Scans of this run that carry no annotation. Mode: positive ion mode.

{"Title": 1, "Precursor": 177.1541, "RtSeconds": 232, "peakList": [[111.1162,0.083],[133.9584,0.056],[149.0569,1.000],[158.9437,0.161],[165.9281,0.256],[166.9901,0.348],[167.9906,0.434]]}

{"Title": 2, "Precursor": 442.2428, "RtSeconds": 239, "peakList": [[350.9496,0.096],[354.0128,0.117],[368.9719,0.380],[369.9879,0.124],[380.0155,0.239],[397.9932,1.000],[398.9833,0.241],[415.9763,0.200],[423.9953,0.166],[425.0921,0.129]]}

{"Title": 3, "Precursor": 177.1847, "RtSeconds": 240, "peakList": [[128.9904,0.333],[147.0316,0.177],[148.9947,0.222],[157.0512,0.138],[157.9372,0.205],[158.1175,0.147],[158.8948,1.000],[159.9274,0.081]]}

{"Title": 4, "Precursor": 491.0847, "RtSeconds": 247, "peakList": [[247.0713,0.382],[412.0408,0.288],[453.9680,0.615],[455.1002,0.867],[455.9895,0.251],[471.1774,0.252],[471.9679,1.000],[473.0468,0.598],[473.2879,0.252],[474.0006,0.746]]}

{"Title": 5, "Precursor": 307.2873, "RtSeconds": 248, "peakList": [[222.1709,0.095],[229.1013,0.336],[242.9408,0.099],[259.1506,0.105],[271.0273,0.326],[283.9207,0.287],[288.1319,0.212],[289.0374,1.000],[290.0516,0.156],[291.9992,0.147]]}

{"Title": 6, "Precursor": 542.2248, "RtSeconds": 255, "peakList": [[282.0388,0.392],[298.0013,0.122],[359.0419,0.146],[382.0364,1.000],[383.0329,0.191],[384.0249,0.528],[408.0331,0.125],[418.1049,0.186],[426.0308,0.191],[471.9364,0.137]]}

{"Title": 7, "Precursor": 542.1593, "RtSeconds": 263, "peakList": [[382.0128,0.477],[383.9798,0.427],[426.0282,0.335],[441.9860,1.000],[522.0986,0.338],[522.7748,0.286],[523.1108,0.524],[524.1005,0.308],[525.0297,0.442],[526.1252,0.288]]}

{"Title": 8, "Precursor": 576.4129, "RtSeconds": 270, "peakList": [[183.1460,0.181],[211.1199,0.472],[223.1755,0.140],[251.1464,0.457],[326.1422,0.880],[327.1836,0.136],[331.0441,0.122],[461.2315,1.000],[462.2583,0.224],[558.3048,0.073]]}

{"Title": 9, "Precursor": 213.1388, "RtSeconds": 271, "peakList": [[125.0420,0.105],[135.1207,0.095],[139.0855,0.096],[149.1783,0.081],[153.1115,0.099],[163.0342,0.087],[167.1135,0.181],[169.1608,0.051],[177.0827,0.231],[195.1027,1.000]]}

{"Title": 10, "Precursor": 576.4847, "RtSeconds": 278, "peakList": [[183.1494,0.341],[211.1124,0.275],[223.0664,0.152],[251.1290,0.434],[326.1608,0.664],[461.2553,1.000],[462.2239,0.363],[557.1078,0.165],[558.1287,0.226],[559.0370,0.158]]}

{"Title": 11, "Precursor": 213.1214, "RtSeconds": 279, "peakList": [[100.0930,0.172],[123.0377,0.269],[135.1485,0.279],[147.1071,0.166],[149.0990,0.269],[165.0553,0.193],[177.1441,0.557],[183.0598,0.167],[193.0872,0.302],[195.0313,1.000]]}

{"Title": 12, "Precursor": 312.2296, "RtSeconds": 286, "peakList": [[117.0729,0.145],[143.0009,0.135],[145.0718,1.000],[146.1258,0.117],[162.0508,0.192],[176.1052,0.128],[177.0620,0.909],[188.0781,0.328],[218.0515,0.287],[295.0497,0.137]]}

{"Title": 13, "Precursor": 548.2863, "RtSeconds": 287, "peakList": [[205.0972,0.185],[248.9358,0.052],[501.9572,0.057],[503.2124,0.775],[504.2530,0.182],[513.0159,0.114],[529.1248,0.140],[530.4598,0.054],[531.1931,1.000],[532.2059,0.145]]}

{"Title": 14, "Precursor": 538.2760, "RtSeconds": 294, "peakList": [[356.0359,1.000],[357.0319,0.860],[365.9964,0.333],[378.0522,0.588],[379.0420,0.194],[396.0475,0.309],[408.0225,0.380],[421.9556,0.671],[424.0438,0.447],[425.1225,0.223]]}

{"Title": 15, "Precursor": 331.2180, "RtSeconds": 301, "peakList": [[229.0899,0.143],[251.1000,0.127],[267.0540,0.127],[284.9811,0.121],[293.0990,0.124],[295.0965,0.117],[311.1412,0.684],[312.3165,0.717],[313.1604,1.000],[314.0585,0.159]]}

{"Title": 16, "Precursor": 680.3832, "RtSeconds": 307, "peakList": [[205.0771,0.082],[309.1146,0.095],[353.1447,0.076],[635.3062,0.551],[636.2886,0.156],[643.9391,0.080],[661.1346,0.196],[662.1323,0.080],[663.2599,1.000],[664.3293,0.104]]}

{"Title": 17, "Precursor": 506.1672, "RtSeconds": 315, "peakList": [[279.9608,0.238],[281.0408,0.136],[282.0269,0.200],[291.9542,0.164],[325.0153,0.151],[390.0389,1.000],[391.0708,0.255],[392.1057,0.105],[407.9894,0.263],[476.0089,0.160]]}

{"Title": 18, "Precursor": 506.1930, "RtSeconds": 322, "peakList": [[279.0535,0.148],[280.0612,0.307],[281.0258,0.161],[282.0670,0.230],[292.0022,0.178],[325.0070,0.239],[390.0152,1.000],[391.0374,0.170],[407.9998,0.333],[488.1544,0.158]]}

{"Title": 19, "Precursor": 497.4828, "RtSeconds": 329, "peakList": [[423.2227,0.084],[438.9281,0.048],[461.2906,0.124],[463.2110,0.060],[478.0074,0.058],[478.2144,0.065],[479.2425,1.000],[479.8806,0.051],[480.2005,0.359],[481.1852,0.192]]}

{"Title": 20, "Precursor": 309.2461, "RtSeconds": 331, "peakList": [[150.9949,0.303],[203.0479,0.871],[207.0226,0.216],[215.0343,0.184],[221.0655,0.162],[231.0234,0.173],[261.1139,0.219],[273.0593,0.197],[289.0973,0.203],[291.0616,1.000]]}

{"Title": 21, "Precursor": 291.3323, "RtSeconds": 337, "peakList": [[227.0398,0.097],[231.0422,0.400],[232.0638,0.045],[243.0667,0.052],[245.0231,0.280],[273.0408,1.000],[274.0596,0.071]]}

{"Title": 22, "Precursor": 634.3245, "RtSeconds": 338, "peakList": [[537.9510,0.175],[538.9595,0.337],[550.9349,0.145],[568.9869,0.295],[570.0084,0.311],[585.9564,0.949],[586.9561,1.000],[587.9744,0.715],[615.9931,0.166],[617.9919,0.142]]}

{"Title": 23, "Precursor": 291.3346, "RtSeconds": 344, "peakList": [[227.0870,0.063],[231.0167,0.202],[245.0493,0.171],[273.0367,1.000],[274.0207,0.069]]}

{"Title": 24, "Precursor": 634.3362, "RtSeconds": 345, "peakList": [[355.0647,0.261],[565.1830,0.390],[586.9932,0.459],[587.9337,0.470],[599.1022,0.321],[614.8237,0.440],[615.1313,0.574],[616.1081,1.000],[616.9644,0.442],[617.2246,0.596]]}

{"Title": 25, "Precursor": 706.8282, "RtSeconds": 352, "peakList": [[398.3280,0.309],[399.3155,0.137],[560.3248,1.000],[561.3334,0.442]]}

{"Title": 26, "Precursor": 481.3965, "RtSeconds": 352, "peakList": [[249.0845,0.333],[267.1469,0.462],[278.9594,0.348],[301.1674,0.316],[425.2295,0.390],[444.3118,0.285],[462.1122,0.280],[463.1755,1.000],[464.2281,0.806],[465.2683,0.293]]}

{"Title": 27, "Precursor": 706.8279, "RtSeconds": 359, "peakList": [[398.3393,0.316],[399.2767,0.056],[560.3597,1.000],[561.3379,0.364],[562.3519,0.092]]}

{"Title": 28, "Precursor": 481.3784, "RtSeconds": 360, "peakList": [[301.1788,0.162],[403.1562,0.226],[423.1855,0.186],[445.2774,0.220],[447.3352,0.152],[451.1512,0.173],[462.1143,0.521],[463.2206,1.000],[464.1989,0.453],[465.1605,0.505]]}

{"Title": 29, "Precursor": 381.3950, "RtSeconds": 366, "peakList": [[293.1633,0.072],[305.1215,0.075],[321.1635,0.068],[335.1555,0.072],[337.1624,0.088],[345.2305,0.118],[353.2078,0.117],[362.1274,0.090],[363.2017,1.000],[364.1771,0.148]]}

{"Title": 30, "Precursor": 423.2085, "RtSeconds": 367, "peakList": [[247.1458,0.147],[265.1334,0.198],[267.1513,0.190],[347.2311,0.121],[385.2368,0.173],[387.2103,0.303],[403.2178,0.723],[404.2310,0.339],[405.2206,1.000],[406.2413,0.170]]}

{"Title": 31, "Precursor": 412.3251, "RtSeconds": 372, "peakList": [[173.0895,0.214],[206.1843,0.181],[207.1117,0.088],[267.1614,0.420],[394.2842,0.151],[395.2307,0.172],[396.2535,0.371],[397.2813,1.000],[398.2646,0.187],[410.2865,0.448]]}

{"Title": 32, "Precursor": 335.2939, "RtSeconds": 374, "peakList": [[231.1303,0.183],[251.2156,0.342],[255.0293,0.230],[261.2720,0.181],[273.0357,1.000],[274.0677,0.202],[275.1113,0.183],[315.2469,0.199],[316.2346,0.120],[317.0698,0.443]]}

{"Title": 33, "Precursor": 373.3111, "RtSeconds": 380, "peakList": [[255.0442,0.421],[273.0305,1.000],[274.0244,0.164],[279.0431,0.376],[283.0288,0.515],[295.1082,0.139],[297.0267,0.477],[301.0410,0.287],[337.0458,0.246],[355.0779,0.364]]}

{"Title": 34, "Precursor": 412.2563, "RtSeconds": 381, "peakList": [[267.1230,0.350],[283.1120,0.380],[381.1038,0.394],[392.2271,0.366],[392.9954,0.605],[393.2166,0.786],[394.1944,0.681],[395.2021,1.000],[397.1674,0.431],[410.2893,0.896]]}

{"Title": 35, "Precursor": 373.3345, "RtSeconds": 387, "peakList": [[247.0840,0.143],[255.0425,0.387],[273.0311,1.000],[279.0476,0.266],[283.0233,0.256],[297.0385,0.367],[354.1702,0.175],[355.1581,0.516],[356.0332,0.139],[357.1261,0.128]]}

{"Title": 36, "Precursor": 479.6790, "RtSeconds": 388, "peakList": [[283.1901,0.109],[405.2376,0.053],[407.2223,0.238],[441.3035,0.064],[443.2567,0.105],[451.2485,1.000],[459.2522,0.043],[460.2185,0.072],[461.2225,0.106],[463.2557,0.138]]}

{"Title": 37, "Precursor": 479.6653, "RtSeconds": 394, "peakList": [[367.2041,0.146],[373.2046,0.155],[424.3341,0.136],[442.2448,0.231],[443.1779,0.120],[451.3224,0.202],[460.3253,0.221],[461.2769,0.373],[462.2096,0.167],[463.2421,1.000]]}

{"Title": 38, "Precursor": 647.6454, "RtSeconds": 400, "peakList": [[557.2893,0.260],[558.3123,0.092],[585.2725,0.163],[601.3492,0.162],[603.2859,1.000],[604.2393,0.306],[611.2253,0.113],[619.2994,0.160],[629.3130,0.796],[630.2682,0.250]]}

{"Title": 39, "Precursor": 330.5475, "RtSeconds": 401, "peakList": [[115.9918,0.287],[117.9900,0.146],[225.9437,1.000],[226.8478,0.169],[227.8823,0.836],[256.9521,0.244],[268.9498,0.315],[270.9429,0.242],[311.0858,0.167],[313.1687,0.157]]}

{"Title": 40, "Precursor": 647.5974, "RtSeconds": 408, "peakList": [[557.3295,0.284],[558.2705,0.104],[585.2542,0.186],[601.3609,0.225],[602.3864,0.107],[603.2819,1.000],[604.2681,0.402],[619.3593,0.210],[629.2634,0.964],[630.2839,0.270]]}

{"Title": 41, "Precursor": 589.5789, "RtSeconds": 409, "peakList": [[181.1300,0.094],[209.1116,0.167],[268.1372,0.130],[322.1544,1.000],[323.0900,0.152],[381.2353,0.196],[382.2031,0.070],[393.1706,0.693],[394.1479,0.082],[476.1953,0.054]]}

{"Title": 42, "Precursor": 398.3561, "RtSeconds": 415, "peakList": [[134.9972,0.101],[175.0065,0.092],[242.1155,0.081],[285.1493,0.111],[327.2813,0.091],[361.1880,0.125],[379.2632,0.360],[380.2343,0.124],[381.2505,0.127],[396.2821,1.000]]}

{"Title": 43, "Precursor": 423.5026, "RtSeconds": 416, "peakList": [[225.1554,0.114],[281.1138,0.129],[283.2126,0.057],[307.1658,0.185],[311.1560,0.126],[317.1230,0.058],[387.2366,0.295],[404.2378,0.246],[405.2283,1.000],[406.2973,0.195]]}

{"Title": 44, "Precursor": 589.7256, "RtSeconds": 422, "peakList": [[181.1639,0.123],[209.1338,0.182],[210.1064,0.066],[268.1324,0.125],[322.1715,0.810],[323.1661,0.146],[381.1993,0.269],[393.1813,1.000],[394.1884,0.138],[506.2427,0.401]]}

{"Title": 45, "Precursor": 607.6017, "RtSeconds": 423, "peakList": [[589.2599,1.000],[590.2552,0.385],[591.2941,0.122]]}

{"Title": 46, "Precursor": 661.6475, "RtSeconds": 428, "peakList": [[371.2235,0.081],[413.1793,0.336],[414.1811,0.093],[431.2058,0.463],[432.2311,0.100],[591.1854,1.000],[592.1600,0.215],[593.2043,0.089],[601.2352,0.225],[602.1964,0.055]]}

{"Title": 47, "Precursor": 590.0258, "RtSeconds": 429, "peakList": [[209.0757,0.079],[322.1364,0.415],[381.2984,0.051],[392.7808,0.053],[393.1778,0.918],[407.1746,0.041],[478.2488,0.095],[506.2451,1.000],[563.2505,0.060]]}

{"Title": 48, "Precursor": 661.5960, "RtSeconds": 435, "peakList": [[413.1936,0.347],[414.1991,0.126],[431.2009,0.388],[591.1964,1.000],[592.1544,0.312],[593.2067,0.105],[601.2560,0.173],[617.2651,0.245],[618.2919,0.111],[643.2601,0.167]]}

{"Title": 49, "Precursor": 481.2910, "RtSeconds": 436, "peakList": [[445.2534,0.140],[446.2433,0.056],[461.2904,0.048],[463.2550,1.000],[464.2099,0.289],[465.2585,0.061]]}

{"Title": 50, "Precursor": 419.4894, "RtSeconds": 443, "peakList": [[153.9674,0.282],[177.9864,0.447],[194.9953,0.112],[223.0108,1.000],[225.0227,0.125],[266.1245,0.745],[267.2509,0.133],[373.1671,0.282],[391.1077,0.349],[392.0852,0.105]]}

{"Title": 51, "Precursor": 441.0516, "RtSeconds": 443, "peakList": [[306.1844,0.247],[340.1863,0.588],[341.1309,0.258],[375.1442,0.492],[405.1988,0.349],[413.0468,0.579],[421.2692,1.000],[422.1941,0.438],[423.2061,0.825],[424.1135,0.241]]}

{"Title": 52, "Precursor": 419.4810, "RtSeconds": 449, "peakList": [[154.0185,0.246],[177.9998,0.392],[195.0308,0.136],[222.9984,1.000],[224.0076,0.130],[266.1522,0.892],[267.1324,0.151],[373.1135,0.301],[391.1159,0.401],[401.1712,0.115]]}

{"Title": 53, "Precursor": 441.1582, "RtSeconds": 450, "peakList": [[281.1459,0.146],[341.1812,0.355],[385.2342,0.160],[403.2149,0.273],[404.2175,0.131],[405.2315,0.200],[421.2226,1.000],[422.2625,0.351],[423.2490,0.710],[424.2279,0.145]]}

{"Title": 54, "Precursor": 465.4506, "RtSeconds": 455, "peakList": [[187.1108,0.146],[301.1801,0.178],[303.2417,0.144],[391.2094,1.000],[392.1991,0.297],[429.2759,0.108],[445.2603,0.208],[447.1970,0.406],[448.2030,0.154],[449.2427,0.125]]}

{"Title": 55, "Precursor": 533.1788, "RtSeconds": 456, "peakList": [[265.1050,0.276],[277.1533,0.221],[281.1396,0.280],[365.2867,0.150],[425.2343,0.111],[497.1248,0.132],[513.2855,0.961],[514.2561,0.429],[515.3104,1.000],[516.2811,0.335]]}

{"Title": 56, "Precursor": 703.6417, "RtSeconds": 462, "peakList": [[313.1295,0.099],[413.1725,0.629],[414.2478,0.156],[431.1828,0.316],[473.1751,0.352],[573.1511,0.294],[633.1744,1.000],[634.2474,0.209],[643.2308,0.316],[644.2633,0.100]]}

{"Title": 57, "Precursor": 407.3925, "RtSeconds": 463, "peakList": [[139.1270,0.239],[227.1511,0.301],[265.1435,0.095],[295.2056,0.268],[296.1968,0.108],[307.1565,0.126],[349.2121,0.091],[371.2357,0.196],[389.2495,1.000],[390.2538,0.341]]}

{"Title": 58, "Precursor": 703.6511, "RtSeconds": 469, "peakList": [[313.1036,0.213],[413.2056,0.868],[414.2099,0.213],[431.2352,0.389],[473.2158,0.502],[573.1926,0.246],[633.1533,1.000],[634.2091,0.416],[643.2637,0.552],[644.2618,0.201]]}

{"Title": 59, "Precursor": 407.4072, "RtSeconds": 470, "peakList": [[139.1624,0.117],[227.1101,0.145],[265.1421,0.075],[295.2072,0.191],[319.2671,0.085],[349.2103,0.059],[371.2499,0.167],[388.2556,0.135],[389.2465,1.000],[390.2345,0.120]]}

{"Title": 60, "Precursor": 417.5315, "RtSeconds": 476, "peakList": [[261.1595,0.111],[301.2280,0.160],[319.2084,0.552],[353.1959,0.243],[363.1987,0.121],[371.2600,0.652],[372.2356,0.123],[381.2056,0.291],[399.2133,1.000],[400.2168,0.223]]}

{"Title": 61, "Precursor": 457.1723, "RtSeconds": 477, "peakList": [[205.0679,1.000],[275.0869,0.341],[395.1079,0.134],[413.2274,0.397],[419.2730,0.259],[421.2839,0.300],[437.3046,0.712],[438.2535,0.186],[439.2726,0.790],[440.1945,0.232]]}

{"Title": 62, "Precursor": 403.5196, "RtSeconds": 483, "peakList": [[136.9851,0.043],[154.0094,0.753],[155.0173,0.042],[177.9617,0.252],[194.9844,0.161],[222.9916,0.707],[250.1594,1.000],[251.1678,0.182],[357.1398,0.045],[385.0877,0.061]]}

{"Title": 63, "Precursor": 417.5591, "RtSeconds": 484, "peakList": [[319.2105,0.167],[337.2260,0.099],[355.2618,0.187],[365.2141,0.167],[371.2286,0.130],[373.2542,0.479],[381.2546,0.158],[383.2131,0.468],[399.1758,0.371],[401.2303,1.000]]}

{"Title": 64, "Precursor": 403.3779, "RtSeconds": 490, "peakList": [[153.9888,0.671],[177.9798,0.136],[195.0388,0.185],[201.0732,0.228],[202.0660,0.189],[222.9850,0.578],[250.1669,1.000],[307.1346,0.372],[330.1089,0.156],[385.2118,0.172]]}

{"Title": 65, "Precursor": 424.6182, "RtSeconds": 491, "peakList": [[265.1324,0.162],[281.1116,0.317],[307.1562,0.366],[315.0532,0.877],[316.1008,0.316],[359.1952,0.209],[387.1618,0.221],[405.2169,0.848],[406.3461,0.273],[407.2546,1.000]]}

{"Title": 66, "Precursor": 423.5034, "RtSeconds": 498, "peakList": [[175.9467,0.120],[281.1061,0.255],[295.1672,0.136],[324.1723,0.108],[359.2075,0.230],[387.2727,0.214],[404.2620,0.197],[405.1743,1.000],[406.2394,0.297],[407.2366,0.742]]}

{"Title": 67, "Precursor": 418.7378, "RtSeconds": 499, "peakList": [[223.0604,0.095],[291.1324,0.071],[335.2621,0.117],[373.1900,0.076],[383.2622,0.076],[399.2013,0.194],[400.1855,0.093],[401.1740,1.000],[402.1466,0.166],[403.1232,0.214]]}

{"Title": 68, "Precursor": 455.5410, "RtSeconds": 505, "peakList": [[297.2027,0.062],[379.2903,0.057],[409.3183,0.069],[419.2412,0.312],[420.3191,0.146],[421.1859,0.059],[436.2522,0.242],[437.2809,1.000],[438.2506,0.297],[439.1834,0.103]]}

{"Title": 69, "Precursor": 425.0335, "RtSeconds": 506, "peakList": [[265.1849,0.318],[267.1511,0.236],[281.2071,0.241],[283.1333,0.194],[377.2971,0.163],[389.2606,0.657],[395.2829,0.734],[405.2420,0.341],[407.2674,1.000],[408.2380,0.212]]}

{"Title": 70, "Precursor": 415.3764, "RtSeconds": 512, "peakList": [[119.0839,1.000],[120.1520,0.081],[127.0644,0.071],[133.0702,0.190],[247.0166,0.053],[259.0609,0.075],[277.0536,0.168],[279.1024,0.057],[295.0597,0.282],[397.1487,0.185]]}

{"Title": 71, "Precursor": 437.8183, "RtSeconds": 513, "peakList": [[281.1994,0.366],[303.0871,1.000],[304.0932,0.130],[391.2993,0.103],[393.3050,0.087],[417.2862,0.126],[418.1586,0.110],[419.2451,0.500],[420.3047,0.110],[421.2370,0.171]]}

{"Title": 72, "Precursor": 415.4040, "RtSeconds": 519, "peakList": [[119.1114,1.000],[120.1266,0.099],[133.0838,0.160],[247.0039,0.081],[277.0324,0.096],[279.0217,0.070],[295.0837,0.309],[395.3018,0.053],[397.1160,0.183],[398.2238,0.070]]}

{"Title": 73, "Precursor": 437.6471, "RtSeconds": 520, "peakList": [[243.1486,0.189],[281.1659,0.416],[295.1853,0.149],[303.0645,1.000],[304.1819,0.397],[403.2151,0.228],[418.2793,0.183],[419.2795,0.730],[420.3045,0.208],[421.2293,0.619]]}

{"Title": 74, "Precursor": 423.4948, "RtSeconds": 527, "peakList": [[229.1073,0.060],[231.1050,0.118],[249.0980,0.044],[386.4485,0.047],[387.2332,0.219],[388.2805,0.082],[404.2039,0.050],[405.2464,1.000],[406.2551,0.294],[407.2359,0.062]]}

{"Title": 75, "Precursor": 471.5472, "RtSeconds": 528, "peakList": [[233.1476,0.201],[407.2372,0.125],[434.2319,0.138],[435.2628,0.595],[436.3075,0.204],[437.2841,0.135],[452.2242,0.341],[453.2573,1.000],[454.3018,0.378],[455.2678,0.494]]}

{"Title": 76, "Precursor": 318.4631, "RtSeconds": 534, "peakList": [[265.2693,0.105],[270.3012,0.051],[282.2717,0.676],[283.2797,0.113],[300.2825,1.000],[301.2560,0.177]]}

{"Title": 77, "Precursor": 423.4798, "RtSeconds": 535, "peakList": [[267.1666,0.078],[281.1848,0.147],[283.1984,0.103],[297.1818,0.090],[311.2036,0.092],[386.3246,0.088],[387.2633,0.290],[404.2767,0.270],[405.2580,1.000],[406.2401,0.308]]}

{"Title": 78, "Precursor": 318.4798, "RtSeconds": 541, "peakList": [[265.2054,0.089],[270.2627,0.049],[282.2653,0.650],[283.2458,0.169],[300.2686,1.000],[301.2755,0.190]]}

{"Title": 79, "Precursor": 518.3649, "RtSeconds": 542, "peakList": [[184.0496,1.000],[500.2625,0.790],[501.2541,0.163],[502.2101,0.056]]}

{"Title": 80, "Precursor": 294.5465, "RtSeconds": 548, "peakList": [[121.1187,0.100],[133.1689,0.153],[147.1008,0.146],[233.1971,0.134],[259.2318,0.305],[260.1600,0.096],[264.2998,0.723],[265.2238,0.194],[276.2546,1.000],[277.2455,0.368]]}

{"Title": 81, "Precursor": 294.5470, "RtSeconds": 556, "peakList": [[132.9994,0.097],[168.1321,0.132],[233.2417,0.132],[248.1253,0.177],[253.1257,0.118],[259.1933,0.195],[264.2029,0.427],[275.0865,0.224],[276.2249,1.000],[277.3159,0.464]]}

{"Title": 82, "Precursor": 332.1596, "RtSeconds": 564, "peakList": [[120.1307,0.061],[279.3083,0.072],[284.2813,0.059],[296.2916,0.610],[297.2704,0.114],[314.2872,1.000],[315.3386,0.156]]}

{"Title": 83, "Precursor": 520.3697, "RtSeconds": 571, "peakList": [[184.0638,1.000],[185.0975,0.053],[502.3029,0.899],[503.2961,0.212]]}

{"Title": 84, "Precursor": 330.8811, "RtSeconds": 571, "peakList": [[137.1352,0.115],[191.0842,0.118],[230.9907,0.126],[255.9601,0.197],[294.2006,0.308],[295.1893,0.155],[296.2559,0.156],[311.1852,0.144],[312.2314,1.000],[313.2975,0.128]]}

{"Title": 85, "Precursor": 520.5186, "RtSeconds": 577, "peakList": [[184.0385,1.000],[184.9988,0.043],[502.3003,0.912],[503.3356,0.241]]}

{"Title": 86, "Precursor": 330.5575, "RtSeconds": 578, "peakList": [[123.1629,0.341],[161.1743,0.274],[191.1574,0.317],[258.2229,0.471],[270.3029,0.305],[271.0834,0.302],[284.1700,0.367],[311.2682,0.360],[312.2608,1.000],[313.1946,0.907]]}

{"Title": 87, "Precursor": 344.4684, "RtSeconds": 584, "peakList": [[240.1814,0.053],[282.2943,0.404],[283.1738,0.065],[300.3050,1.000],[301.2114,0.089],[308.2694,0.056],[326.2394,0.307],[327.1849,0.085],[341.9282,0.041]]}

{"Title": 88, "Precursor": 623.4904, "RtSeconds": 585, "peakList": [[349.0858,0.875],[369.0981,0.231],[419.1111,0.319],[469.0751,0.246],[551.1247,0.237],[576.2209,1.000],[576.9368,0.278],[578.2610,0.249],[587.0964,0.222],[604.1507,0.350]]}

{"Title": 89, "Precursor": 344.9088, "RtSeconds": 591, "peakList": [[102.1358,0.469],[120.1290,0.831],[282.2595,0.144],[298.3528,0.065],[300.2987,1.000],[301.3683,0.176],[310.2952,0.599],[326.2490,0.086],[327.2444,0.083],[328.3011,0.676]]}

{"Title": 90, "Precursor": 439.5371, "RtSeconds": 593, "peakList": [[203.1936,0.067],[277.1390,0.135],[283.1832,0.081],[383.2346,0.111],[403.2664,0.201],[404.2641,0.065],[420.3911,0.069],[421.2919,0.567],[422.3004,0.327],[423.2654,1.000]]}

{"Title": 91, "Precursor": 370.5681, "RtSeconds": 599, "peakList": [[117.0974,0.065],[251.2012,0.092],[268.1673,0.085],[280.2510,0.472],[281.2027,0.081],[298.2424,1.000],[299.2675,0.129],[351.2813,0.101],[352.3094,0.557],[353.3107,0.192]]}

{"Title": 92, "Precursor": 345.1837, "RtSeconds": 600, "peakList": [[102.1064,0.721],[120.1195,0.845],[240.2339,0.231],[244.9482,0.290],[300.2433,1.000],[301.3680,0.229],[325.2194,0.284],[326.1839,0.310],[327.1140,0.318],[328.3835,0.475]]}

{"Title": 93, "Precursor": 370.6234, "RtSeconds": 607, "peakList": [[120.1270,1.000],[121.1627,0.142],[229.0883,0.125],[280.2705,0.286],[298.2093,0.607],[324.2846,0.281],[326.3485,0.839],[351.2158,0.301],[352.2750,0.326],[353.1681,0.163]]}

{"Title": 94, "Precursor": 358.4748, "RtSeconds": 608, "peakList": [[102.1394,0.662],[227.1089,0.082],[228.1500,0.095],[282.2617,0.370],[300.3005,1.000],[301.3227,0.165],[314.3663,0.271],[322.3118,0.124],[340.3026,0.470],[341.3300,0.121]]}

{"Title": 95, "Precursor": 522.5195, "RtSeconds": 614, "peakList": [[184.0590,1.000],[185.0536,0.087],[504.3220,0.944],[505.2939,0.180]]}

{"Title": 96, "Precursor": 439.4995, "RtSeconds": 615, "peakList": [[203.1619,0.065],[217.1958,0.108],[231.2274,0.083],[311.2789,0.100],[368.3725,0.067],[403.3345,0.158],[420.3037,0.130],[421.2960,1.000],[422.3125,0.267],[423.2276,0.104]]}

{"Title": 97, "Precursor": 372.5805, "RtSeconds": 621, "peakList": [[116.1430,0.370],[265.2167,0.054],[282.2450,0.293],[300.2628,1.000],[301.3010,0.107],[336.3741,0.046],[354.3474,0.177],[355.2068,0.045]]}

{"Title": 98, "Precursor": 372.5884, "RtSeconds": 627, "peakList": [[116.1263,0.739],[117.1420,0.049],[282.3057,0.438],[283.2703,0.384],[284.3527,0.062],[300.2717,1.000],[301.2587,0.232],[336.3451,0.105],[354.3420,0.305],[355.0727,0.044]]}

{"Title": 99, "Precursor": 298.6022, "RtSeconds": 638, "peakList": [[221.9596,0.340],[252.1156,0.779],[263.2711,0.226],[276.0531,0.359],[276.9906,0.291],[279.0234,0.699],[279.2852,1.000],[280.1103,0.382],[281.2322,0.706],[283.3333,0.146]]}

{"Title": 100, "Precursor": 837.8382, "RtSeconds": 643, "peakList": [[572.1066,0.359],[596.0831,0.484],[641.0890,1.000],[642.1045,0.301],[718.2328,0.586],[791.2558,0.873],[792.2479,0.329],[809.2536,0.375],[819.2452,0.970],[820.2534,0.356]]}

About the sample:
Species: Fungi
Instrument: amaZon X
Preparation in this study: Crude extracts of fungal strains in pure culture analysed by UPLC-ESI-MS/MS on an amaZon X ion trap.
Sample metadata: method: UPLC-ESI-MS/MS, amaZon X; setting: root endosphere isolate; material: crude extract of pure fungal culture
Dataset: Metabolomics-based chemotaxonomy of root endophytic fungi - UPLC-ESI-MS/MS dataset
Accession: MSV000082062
